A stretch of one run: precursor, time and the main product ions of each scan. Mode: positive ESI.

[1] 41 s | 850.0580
{339.9326, 18}; {348.9749, 17}; {359.9500, 18}; {410.9947, 14}; {440.9898, 18}; {441.9893, 20}; {528.7482, 15}; {563.9745, 16}; {566.4302, 22}; {591.5233, 18}; {675.9600, 18}; {676.9816, 20}; {677.9659, 22}; {678.9768, 22}; {679.4073, 16}; {805.2750, 18}; {807.9913, 100}; {812.0157, 16}

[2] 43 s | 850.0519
{175.9865, 23}; {183.9615, 28}; {237.9601, 20}; {344.9268, 24}; {359.9538, 21}; {388.9807, 22}; {426.9227, 20}; {429.9672, 22}; {439.3156, 19}; {457.0706, 25}; {460.9937, 19}; {552.0144, 20}; {601.9962, 22}; {675.9781, 23}; {676.9664, 19}; {686.8986, 19}; {808.0024, 100}; {809.0027, 38}

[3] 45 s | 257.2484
{110.9756, 47}; {116.1012, 61}; {119.9324, 30}; {121.0357, 44}; {132.9076, 28}; {134.9543, 100}; {136.0465, 27}; {138.0643, 29}; {165.9115, 48}; {168.9297, 38}; {178.9054, 41}; {180.9156, 44}; {195.1207, 34}; {196.9040, 30}; {200.9321, 42}; {202.0735, 36}; {237.9416, 43}; {242.1879, 45}

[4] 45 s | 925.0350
{185.9490, 3}; {250.9149, 3}; {321.9332, 5}; {341.9289, 3}; {413.9268, 3}; {433.9465, 3}; {451.9412, 3}; {453.9625, 5}; {454.9343, 3}; {543.9727, 2}; {545.9325, 3}; {565.9582, 8}; {657.9661, 3}; {677.9677, 13}; {789.9961, 9}; {790.9796, 6}; {922.0085, 100}; {923.0146, 44}

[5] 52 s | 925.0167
{247.9341, 4}; {247.9928, 2}; {299.9299, 3}; {321.9273, 3}; {360.9273, 2}; {433.9489, 2}; {453.9482, 3}; {545.9528, 3}; {565.9587, 4}; {566.9645, 3}; {675.9799, 2}; {677.9818, 8}; {678.9814, 4}; {789.9850, 12}; {790.9986, 4}; {922.0084, 100}; {923.0160, 30}

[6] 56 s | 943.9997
{266.1571, 25}; {295.9359, 17}; {298.7226, 16}; {347.3225, 18}; {383.7813, 20}; {424.4547, 23}; {498.4943, 20}; {518.7686, 19}; {547.1619, 18}; {575.0986, 15}; {699.7695, 20}; {700.8703, 19}; {713.0788, 18}; {873.0586, 17}; {901.9904, 29}; {903.0214, 21}; {909.9666, 21}; {944.0002, 100}

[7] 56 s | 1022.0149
{413.2210, 12}; {435.1040, 29}; {491.0479, 19}; {581.0179, 12}; {677.9506, 15}; {730.7039, 14}; {743.9119, 21}; {791.4916, 16}; {807.8358, 21}; {890.9150, 20}; {936.3499, 20}; {943.9952, 100}; {944.9807, 17}; {945.0211, 21}; {946.0278, 13}; {946.6952, 14}; {946.8851, 17}; {946.9769, 15}

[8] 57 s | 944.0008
{150.9597, 21}; {271.3188, 24}; {353.9377, 18}; {387.8237, 16}; {388.8552, 32}; {451.4882, 24}; {498.4900, 18}; {507.4798, 29}; {509.4949, 19}; {535.7370, 16}; {566.5538, 17}; {582.7754, 28}; {706.6838, 17}; {732.6423, 17}; {806.8521, 18}; {833.5099, 17}; {886.4951, 16}; {943.9926, 100}

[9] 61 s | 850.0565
{175.9970, 15}; {234.9668, 18}; {248.9150, 18}; {320.9048, 12}; {411.0350, 19}; {440.7683, 19}; {507.7395, 16}; {543.9680, 15}; {579.1291, 15}; {584.9439, 13}; {665.1183, 14}; {676.9653, 15}; {695.9767, 15}; {728.3599, 15}; {808.0020, 100}; {809.0021, 14}; {809.9800, 13}; {810.1678, 15}

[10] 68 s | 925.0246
{247.9361, 2}; {321.9317, 7}; {341.9389, 2}; {431.9406, 2}; {433.9624, 3}; {451.9417, 3}; {453.9537, 2}; {545.9503, 3}; {563.9871, 2}; {565.9653, 4}; {566.9480, 3}; {566.9874, 3}; {677.9778, 9}; {678.9755, 5}; {789.9879, 17}; {790.9962, 4}; {922.0090, 100}; {923.0101, 38}

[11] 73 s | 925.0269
{319.9339, 2}; {321.9306, 5}; {341.9374, 2}; {453.9435, 3}; {453.9659, 4}; {454.9115, 4}; {454.9516, 4}; {543.9534, 4}; {545.9615, 3}; {565.9631, 8}; {655.9754, 3}; {657.9646, 3}; {677.9731, 7}; {789.9858, 11}; {790.9974, 2}; {808.0204, 2}; {922.0117, 100}; {923.0148, 27}

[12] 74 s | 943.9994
{107.9625, 16}; {229.7517, 16}; {288.7759, 15}; {312.8237, 13}; {312.9610, 21}; {368.4505, 12}; {393.7448, 12}; {408.3762, 19}; {422.8979, 11}; {467.1591, 12}; {550.5049, 14}; {628.7296, 11}; {757.6983, 13}; {902.0082, 13}; {903.0033, 18}; {923.0172, 11}; {933.2037, 14}; {943.9862, 100}

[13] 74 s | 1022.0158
{391.6702, 27}; {474.8520, 22}; {507.6723, 34}; {519.4896, 27}; {610.7001, 22}; {633.8052, 26}; {791.0045, 39}; {810.0490, 29}; {836.6556, 21}; {930.6215, 20}; {943.7518, 28}; {943.8435, 31}; {943.9841, 100}; {944.0881, 20}; {946.0154, 23}; {948.5944, 20}; {966.5721, 26}; {1013.0624, 34}

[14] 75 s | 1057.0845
{136.0719, 33}; {471.1166, 15}; {543.9683, 14}; {597.6920, 15}; {613.9507, 15}; {622.5368, 17}; {657.6711, 13}; {677.9818, 15}; {733.9087, 15}; {802.7866, 15}; {857.3692, 13}; {943.9979, 100}; {944.8469, 17}; {944.9325, 19}; {945.0065, 23}; {968.6650, 18}; {995.9439, 20}; {1021.9064, 27}

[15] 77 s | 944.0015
{158.9667, 24}; {395.9875, 8}; {411.4552, 14}; {433.9385, 11}; {442.4794, 9}; {498.4901, 8}; {508.7316, 8}; {509.9084, 7}; {528.3781, 9}; {529.8477, 8}; {545.9525, 8}; {663.6921, 10}; {677.9717, 5}; {696.4097, 8}; {736.7263, 6}; {884.5763, 8}; {906.8118, 8}; {943.9938, 100}

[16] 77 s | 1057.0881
{136.0747, 36}; {136.0977, 13}; {138.0761, 17}; {140.0641, 21}; {592.7104, 12}; {634.6578, 14}; {709.4062, 17}; {717.6733, 15}; {769.1096, 16}; {784.6088, 17}; {790.0090, 14}; {845.5454, 15}; {940.7589, 18}; {943.9877, 100}; {944.9999, 27}; {945.1227, 18}; {946.0101, 15}; {1022.9569, 15}

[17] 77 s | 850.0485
{165.9399, 16}; {170.0155, 18}; {227.9213, 15}; {236.9707, 19}; {319.9325, 14}; {431.3470, 16}; {517.6317, 14}; {543.9685, 15}; {552.0241, 14}; {655.9816, 14}; {675.9703, 15}; {685.1838, 16}; {747.9839, 17}; {757.7427, 15}; {807.9981, 100}; {808.8322, 15}; {808.9806, 15}; {809.0310, 15}

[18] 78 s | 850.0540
{125.9970, 41}; {175.9838, 25}; {186.0052, 35}; {247.9269, 37}; {313.2851, 26}; {411.9559, 27}; {461.9814, 25}; {523.9482, 35}; {563.9417, 31}; {572.9910, 29}; {676.0450, 22}; {676.9584, 24}; {695.9807, 29}; {705.7211, 24}; {766.1094, 31}; {808.0048, 100}; {808.0905, 24}; {808.9997, 43}

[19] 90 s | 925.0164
{229.9216, 2}; {321.9287, 6}; {329.9732, 2}; {433.9474, 3}; {565.9586, 5}; {657.9854, 3}; {677.9704, 9}; {678.9786, 3}; {789.9893, 10}; {922.0086, 100}; {922.9014, 3}; {923.0110, 38}

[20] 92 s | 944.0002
{424.4752, 67}; {471.8338, 60}; {498.9920, 57}; {576.6890, 52}; {587.9177, 40}; {591.2958, 100}; {599.8201, 51}; {639.9379, 70}; {642.7252, 43}; {653.0649, 59}; {655.6818, 40}; {657.9465, 51}; {679.5942, 41}; {756.9424, 41}; {766.7097, 54}; {902.0047, 62}; {904.4212, 67}; {934.9190, 57}

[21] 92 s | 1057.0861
{114.1004, 22}; {136.0708, 82}; {137.0792, 22}; {140.9581, 22}; {383.8553, 18}; {448.1279, 22}; {546.1194, 18}; {645.4174, 20}; {670.9415, 26}; {675.9878, 18}; {715.0624, 23}; {933.1793, 24}; {943.3421, 26}; {943.9901, 100}; {945.0003, 18}; {946.0075, 23}; {983.8569, 17}; {995.9299, 19}

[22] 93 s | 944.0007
{264.1542, 19}; {371.9314, 11}; {395.4690, 20}; {402.6649, 14}; {409.0281, 14}; {426.4581, 18}; {433.9423, 12}; {503.7650, 12}; {548.6619, 13}; {565.9473, 15}; {652.7141, 14}; {686.8880, 14}; {715.8078, 13}; {829.9966, 13}; {887.9886, 17}; {902.0075, 19}; {903.0691, 18}; {943.9940, 100}

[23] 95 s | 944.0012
{319.9286, 7}; {442.4916, 14}; {442.9774, 11}; {451.5218, 17}; {485.9539, 10}; {487.2095, 12}; {600.5222, 14}; {601.9033, 13}; {640.6581, 13}; {647.3503, 20}; {720.7685, 11}; {732.3240, 18}; {753.1087, 13}; {775.1204, 17}; {903.0152, 8}; {909.2940, 21}; {928.0428, 8}; {943.9941, 100}

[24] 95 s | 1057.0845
{136.0711, 100}; {137.0759, 33}; {568.7870, 24}; {636.3882, 20}; {665.7704, 27}; {734.0486, 18}; {777.2996, 20}; {812.1179, 18}; {883.2205, 22}; {901.4370, 18}; {916.9260, 21}; {943.9976, 100}; {944.9138, 18}; {944.9590, 24}; {945.0263, 41}; {993.9273, 21}; {1039.9204, 17}; {1040.0359, 21}

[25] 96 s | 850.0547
{236.9816, 20}; {247.9268, 23}; {317.9417, 25}; {388.9923, 22}; {457.7345, 18}; {472.8027, 16}; {515.9165, 23}; {523.9446, 23}; {563.9415, 22}; {564.0549, 27}; {583.9816, 16}; {655.9899, 40}; {675.9943, 22}; {690.8842, 20}; {808.0087, 100}; {808.7636, 22}; {809.0126, 61}; {810.0097, 26}

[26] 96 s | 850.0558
{208.9726, 17}; {236.9541, 20}; {299.9346, 21}; {338.9389, 16}; {399.7666, 20}; {431.9379, 18}; {458.9361, 22}; {503.9481, 18}; {519.1539, 15}; {563.9935, 26}; {647.4314, 19}; {655.9733, 18}; {669.7203, 14}; {669.8645, 18}; {678.9510, 15}; {685.6262, 16}; {807.9900, 100}; {809.0093, 53}

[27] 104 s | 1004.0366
{133.9859, 38}; {230.1924, 42}; {403.0404, 32}; {472.8201, 30}; {502.1804, 11}; {509.9125, 28}; {522.0057, 34}; {589.0524, 25}; {597.7600, 34}; {606.2275, 43}; {678.9925, 25}; {692.1089, 35}; {773.2930, 15}; {800.6392, 22}; {877.0208, 35}; {923.0112, 40}; {943.9916, 100}; {944.9747, 36}

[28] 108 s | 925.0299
{175.9833, 2}; {229.9203, 2}; {247.9337, 5}; {303.7210, 2}; {319.9395, 3}; {433.9439, 3}; {453.9460, 3}; {565.9424, 4}; {566.9495, 4}; {657.9666, 2}; {675.9829, 2}; {677.9830, 7}; {678.9689, 3}; {789.9933, 15}; {790.9935, 4}; {922.0090, 100}; {922.6140, 2}; {923.0123, 47}

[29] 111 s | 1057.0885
{136.0746, 57}; {140.0759, 25}; {472.7512, 20}; {522.1016, 20}; {537.5030, 21}; {571.9484, 24}; {668.9382, 21}; {677.9976, 18}; {825.2391, 16}; {858.8447, 19}; {920.7397, 17}; {922.9998, 23}; {943.8320, 29}; {943.9842, 100}; {944.8091, 23}; {944.9849, 16}; {996.4270, 25}; {1032.9755, 19}

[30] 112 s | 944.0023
{59.0173, 23}; {129.8893, 21}; {424.4795, 17}; {497.5439, 17}; {566.8191, 12}; {602.0598, 14}; {605.4342, 14}; {657.9265, 16}; {678.6972, 17}; {711.1404, 13}; {731.6136, 12}; {737.0231, 17}; {789.9863, 17}; {791.3463, 14}; {793.1221, 16}; {885.0200, 14}; {901.9938, 19}; {944.0095, 100}

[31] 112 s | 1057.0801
{136.0737, 34}; {154.0912, 32}; {573.7107, 30}; {619.7838, 26}; {641.9739, 17}; {774.9435, 25}; {780.7386, 32}; {780.7886, 29}; {830.9892, 25}; {864.9680, 17}; {930.7980, 26}; {943.8683, 20}; {943.9954, 100}; {944.9662, 43}; {945.0093, 19}; {946.0294, 26}; {996.3387, 22}; {1021.9128, 21}

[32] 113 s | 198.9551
{117.9291, 100}; {138.9568, 51}; {151.0771, 50}; {156.9561, 99}; {159.9493, 40}; {168.0850, 36}; {172.0483, 30}; {174.9846, 31}; {175.9654, 30}

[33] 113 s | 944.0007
{264.8955, 12}; {433.9465, 18}; {491.7715, 12}; {600.7467, 15}; {621.9211, 10}; {654.8362, 10}; {677.9868, 15}; {682.7162, 12}; {754.6390, 10}; {757.2109, 16}; {760.5060, 14}; {763.4453, 13}; {764.7162, 20}; {773.6252, 11}; {789.9743, 19}; {902.0288, 16}; {905.2177, 9}; {943.9929, 100}

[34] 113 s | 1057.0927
{114.1047, 14}; {115.0891, 10}; {136.0748, 49}; {136.1347, 16}; {137.0776, 13}; {154.0887, 14}; {462.8672, 12}; {507.8339, 14}; {507.8877, 19}; {614.7548, 10}; {680.8453, 10}; {708.7008, 10}; {790.2546, 10}; {853.2480, 13}; {943.9877, 100}; {944.4001, 11}; {944.9954, 38}; {1009.0249, 12}

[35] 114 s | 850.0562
{175.9812, 41}; {236.9664, 26}; {237.0920, 50}; {247.9144, 35}; {280.0758, 31}; {395.7655, 30}; {462.9657, 34}; {543.9403, 34}; {557.7999, 27}; {563.9700, 26}; {655.8858, 28}; {675.9773, 77}; {693.9952, 25}; {695.0233, 28}; {711.2358, 32}; {808.0027, 100}; {808.0650, 77}; {808.9885, 48}

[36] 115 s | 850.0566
{174.0197, 15}; {175.9865, 16}; {249.9020, 12}; {265.9428, 13}; {337.3981, 11}; {359.9388, 11}; {391.9145, 14}; {449.9542, 16}; {451.8307, 15}; {452.1057, 11}; {480.9258, 11}; {578.9090, 11}; {652.7751, 16}; {675.9837, 12}; {676.9922, 13}; {808.0038, 100}; {808.8034, 11}; {808.9935, 19}

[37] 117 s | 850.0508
{230.9269, 22}; {245.9535, 24}; {261.1513, 18}; {391.9225, 17}; {400.3203, 19}; {412.9421, 30}; {457.1304, 29}; {504.9543, 17}; {541.8954, 28}; {636.9461, 19}; {679.6932, 22}; {681.8588, 18}; {704.9866, 18}; {768.6569, 23}; {808.0026, 100}; {808.0851, 31}; {808.9566, 23}; {810.0002, 21}

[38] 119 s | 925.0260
{247.9330, 3}; {250.9094, 3}; {256.9610, 2}; {320.9225, 2}; {341.9428, 3}; {433.9513, 3}; {453.9441, 4}; {454.9346, 3}; {545.9343, 3}; {565.8619, 2}; {565.9589, 3}; {677.9709, 9}; {789.9905, 12}; {790.9922, 3}; {922.0089, 100}; {923.0143, 33}

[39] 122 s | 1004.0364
{154.0936, 100}; {338.9317, 36}; {484.7482, 36}; {641.3788, 21}; {688.0728, 34}; {717.5556, 25}; {783.6887, 22}; {785.9859, 24}; {793.9798, 24}; {811.5850, 37}; {865.0205, 25}; {884.9370, 24}; {902.0049, 36}; {922.0925, 33}; {944.0046, 59}; {944.0822, 39}; {990.1350, 20}; {1001.4904, 21}

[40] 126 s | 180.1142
{60.0014, 19}; {60.0724, 10}; {64.9529, 16}; {93.0477, 11}; {97.9664, 20}; {107.0376, 17}; {116.9499, 22}; {120.0502, 15}; {121.0408, 100}; {122.0399, 26}; {122.9748, 5}; {123.0476, 9}; {135.0108, 13}; {136.0489, 12}; {137.0373, 12}; {138.0695, 20}; {139.9840, 16}; {170.0466, 14}

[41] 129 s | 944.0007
{384.0973, 96}; {424.8076, 64}; {451.4999, 57}; {480.4852, 85}; {494.7288, 92}; {517.5137, 96}; {525.5451, 60}; {535.1750, 77}; {545.9708, 96}; {546.9618, 92}; {595.9222, 83}; {646.0195, 77}; {771.0478, 81}; {778.7267, 94}; {790.0031, 77}; {812.7933, 72}; {845.1746, 100}; {874.0176, 60}

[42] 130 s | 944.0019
{145.1598, 16}; {402.4934, 20}; {424.4713, 20}; {443.4804, 13}; {451.4967, 14}; {498.9745, 14}; {499.0056, 14}; {507.5031, 17}; {545.9709, 13}; {632.6485, 10}; {689.9955, 10}; {701.6875, 11}; {778.4269, 12}; {781.8123, 10}; {802.5837, 13}; {901.9872, 11}; {929.3291, 10}; {943.9899, 100}

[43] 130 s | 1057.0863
{76.9825, 20}; {136.0768, 46}; {136.1000, 24}; {140.0716, 24}; {300.9041, 23}; {611.8518, 26}; {629.2889, 23}; {630.6376, 16}; {668.9174, 17}; {722.6082, 26}; {803.2097, 25}; {807.6268, 15}; {922.6851, 23}; {924.0277, 15}; {943.9908, 100}; {944.0784, 18}; {945.0074, 36}; {961.9744, 16}

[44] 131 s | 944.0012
{132.9926, 10}; {150.9694, 13}; {206.9950, 15}; {262.9071, 12}; {424.4712, 12}; {545.9475, 13}; {634.0258, 15}; {679.7449, 10}; {684.5220, 12}; {704.5900, 12}; {790.0198, 14}; {807.8245, 12}; {823.5815, 13}; {893.7689, 11}; {902.0187, 12}; {921.1559, 17}; {929.5049, 10}; {943.9973, 100}

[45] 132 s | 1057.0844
{136.0704, 51}; {295.1900, 22}; {434.9504, 16}; {638.7906, 19}; {677.9818, 17}; {678.9667, 17}; {727.7587, 20}; {737.6067, 19}; {811.6758, 32}; {858.7568, 18}; {941.4789, 15}; {943.8523, 21}; {943.9883, 100}; {944.2229, 20}; {944.8896, 17}; {944.9603, 16}; {945.0112, 31}; {995.9680, 17}

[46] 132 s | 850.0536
{133.9860, 27}; {299.9381, 41}; {368.3818, 17}; {373.9763, 18}; {440.9816, 19}; {500.9948, 25}; {543.9673, 22}; {561.9866, 18}; {563.9748, 34}; {594.7858, 20}; {648.2371, 22}; {656.0031, 18}; {700.5701, 20}; {746.4276, 31}; {807.9988, 100}; {808.5035, 25}; {809.0112, 39}; {841.6083, 20}

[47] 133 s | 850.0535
{245.9252, 22}; {328.9733, 21}; {329.9631, 21}; {409.0963, 19}; {439.3278, 23}; {494.8081, 19}; {543.9679, 23}; {563.9744, 35}; {583.9718, 22}; {628.9489, 22}; {655.9693, 19}; {668.7418, 19}; {676.0002, 32}; {687.0442, 20}; {710.3704, 21}; {807.9960, 100}; {808.0842, 22}; {809.0066, 38}

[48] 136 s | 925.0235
{247.9337, 3}; {321.9254, 4}; {453.9535, 3}; {545.9551, 3}; {546.9429, 3}; {565.9642, 5}; {675.9822, 3}; {677.9718, 11}; {678.9654, 5}; {789.9902, 10}; {790.9936, 3}; {922.0099, 100}; {923.0143, 35}; {925.0270, 2}

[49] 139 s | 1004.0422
{175.1610, 4}; {397.9066, 37}; {505.4104, 14}; {519.5124, 37}; {530.9153, 29}; {535.7553, 25}; {632.4282, 30}; {770.0312, 19}; {902.0588, 24}; {922.0442, 31}; {943.9853, 100}

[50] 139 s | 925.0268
{247.9265, 3}; {250.9092, 3}; {320.9120, 3}; {321.9294, 8}; {341.9275, 3}; {433.9444, 3}; {453.9530, 6}; {545.9518, 3}; {565.9651, 5}; {566.9517, 4}; {677.9730, 9}; {678.9702, 5}; {789.9924, 12}; {790.9891, 5}; {808.0125, 3}; {922.0078, 100}; {922.1701, 2}; {923.0137, 39}

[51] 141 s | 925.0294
{212.9174, 2}; {229.9220, 3}; {320.9210, 2}; {321.9263, 3}; {433.9439, 2}; {565.9612, 5}; {566.9640, 2}; {677.9741, 8}; {678.9782, 4}; {769.9855, 3}; {789.9910, 10}; {790.0724, 3}; {790.9750, 4}; {791.0178, 2}; {922.0088, 100}; {923.0103, 41}; {925.0226, 2}

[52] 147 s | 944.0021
{133.9766, 27}; {565.9659, 24}; {602.1667, 25}; {622.1241, 23}; {646.0847, 19}; {657.9718, 11}; {714.7481, 19}; {734.7656, 13}; {775.3528, 25}; {789.9911, 22}; {793.0204, 18}; {827.5782, 17}; {835.6825, 15}; {902.0820, 22}; {903.0327, 17}; {925.4733, 20}; {941.2461, 17}; {943.9897, 100}

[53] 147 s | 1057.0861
{128.9948, 30}; {136.0725, 43}; {137.0698, 16}; {140.0639, 26}; {591.6973, 15}; {734.5768, 20}; {744.4653, 17}; {748.6308, 15}; {788.5486, 18}; {871.6648, 17}; {881.0329, 21}; {938.0797, 20}; {938.5369, 17}; {943.9899, 100}; {944.7237, 17}; {944.9804, 91}; {946.0272, 16}; {946.5292, 17}

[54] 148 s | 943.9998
{132.9810, 13}; {395.4882, 15}; {433.9297, 14}; {442.4683, 18}; {442.8390, 18}; {493.5737, 18}; {507.4767, 16}; {568.8486, 15}; {678.9352, 18}; {691.9202, 23}; {777.1774, 17}; {867.7383, 13}; {872.0646, 15}; {901.7594, 15}; {902.0104, 21}; {902.9881, 13}; {919.8209, 15}; {943.9901, 100}

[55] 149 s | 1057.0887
{80.0688, 16}; {136.0749, 36}; {137.0724, 10}; {140.0428, 15}; {268.2260, 13}; {299.1595, 13}; {318.2114, 10}; {451.9489, 12}; {458.8976, 11}; {759.6442, 10}; {832.6073, 10}; {942.5413, 10}; {943.9932, 100}; {944.1612, 13}; {945.0086, 41}; {945.2440, 11}; {946.0151, 12}; {1020.9325, 11}

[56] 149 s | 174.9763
{106.9865, 44}; {118.9840, 53}; {120.9525, 40}; {138.9581, 100}; {139.9580, 49}; {145.0685, 56}; {156.9703, 62}; {157.9618, 27}

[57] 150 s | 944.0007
{139.1398, 22}; {164.9209, 24}; {248.0930, 25}; {249.9177, 17}; {318.3499, 33}; {382.8304, 25}; {417.9559, 21}; {431.9172, 22}; {442.4916, 33}; {497.9832, 18}; {498.4897, 26}; {545.9473, 20}; {643.8256, 21}; {691.6219, 24}; {755.6835, 18}; {813.0710, 22}; {902.0166, 16}; {943.9888, 100}

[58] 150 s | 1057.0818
{136.0717, 56}; {226.1577, 30}; {401.9343, 22}; {479.4298, 21}; {515.1754, 24}; {523.4390, 19}; {584.4531, 23}; {650.6765, 20}; {657.6658, 27}; {678.0178, 19}; {766.6050, 24}; {857.3047, 23}; {881.5237, 19}; {916.0644, 25}; {943.9840, 100}; {944.1030, 25}; {945.0031, 32}; {946.0061, 20}

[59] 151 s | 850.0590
{135.0062, 25}; {271.9649, 28}; {284.8861, 26}; {291.9333, 19}; {320.9120, 20}; {327.9851, 21}; {349.0012, 15}; {368.9513, 25}; {471.9680, 16}; {493.3043, 25}; {541.9694, 22}; {543.9636, 19}; {604.7291, 16}; {675.9836, 19}; {698.0070, 19}; {807.9893, 100}; {808.9792, 25}; {809.9907, 16}

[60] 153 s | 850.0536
{236.9571, 29}; {244.0592, 28}; {401.2364, 25}; {431.9503, 26}; {472.9716, 23}; {556.2122, 21}; {564.9672, 22}; {584.9922, 27}; {602.0840, 36}; {635.9315, 25}; {675.9951, 46}; {678.9977, 23}; {790.9709, 27}; {807.1570, 24}; {807.9882, 100}; {808.1581, 33}; {808.9865, 40}; {810.0057, 26}

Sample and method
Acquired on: maXis
Study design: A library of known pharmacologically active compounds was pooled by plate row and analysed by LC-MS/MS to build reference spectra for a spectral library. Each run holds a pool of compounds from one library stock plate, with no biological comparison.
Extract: methanol
Dose: 10 µM
Run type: standard
Title: NIH Pharmacologically Active Library
MassIVE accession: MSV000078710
